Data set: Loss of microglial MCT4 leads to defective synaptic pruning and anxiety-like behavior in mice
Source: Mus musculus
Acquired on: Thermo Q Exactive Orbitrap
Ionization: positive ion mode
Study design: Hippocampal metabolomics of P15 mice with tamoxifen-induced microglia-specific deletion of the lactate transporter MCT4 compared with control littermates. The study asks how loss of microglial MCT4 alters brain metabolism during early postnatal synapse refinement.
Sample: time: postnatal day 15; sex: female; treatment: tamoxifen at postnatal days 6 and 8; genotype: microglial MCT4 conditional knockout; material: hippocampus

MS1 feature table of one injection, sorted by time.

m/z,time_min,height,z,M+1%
482.325,2.30,1.6e4,-,-
541.121,2.30,6.8e3,1,36
81.505,2.30,3.7e3,-,-
104.107,2.31,7.4e4,-,-
321.316,2.31,1.4e4,1,21
738.508,2.31,1.4e4,1,35
87.062,2.31,6.1e3,-,-
84.731,2.31,4.0e3,-,-
312.326,2.31,2.2e3,-,-
88.060,2.31,2.1e3,-,-
84.508,2.32,4.0e4,-,-
237.661,2.32,5.2e3,-,-
155.993,2.32,3.5e3,-,-
282.279,2.32,3.2e3,-,-
89.953,2.32,2.6e3,-,-
602.273,2.32,2.5e3,-,-
89.729,2.32,2.4e3,-,-
78.503,2.32,2.4e3,-,-
105.042,2.34,1.0e5,-,-
399.770,2.35,2.6e3,-,-
84.064,2.36,5.4e4,-,-
84.731,2.36,4.2e3,-,-
298.274,2.36,4.4e4,-,-
280.264,2.36,2.8e4,-,-
90.977,2.36,2.4e4,-,-
367.336,2.36,2.2e4,1,26
103.955,2.36,1.9e4,-,-
283.263,2.36,7.3e3,1,30
190.912,2.36,6.1e3,-,-
136.022,2.36,5.5e3,-,-
89.841,2.36,5.4e3,-,-
483.328,2.36,5.3e3,-,-
299.258,2.36,4.5e3,-,-
290.848,2.36,4.0e3,-,-
132.035,2.36,3.5e3,-,-
722.508,2.36,2.8e3,-,-
650.440,2.36,2.6e3,-,-
276.872,2.36,2.3e3,-,-
105.042,2.37,3.3e5,1,4
146.981,2.37,3.0e5,-,-
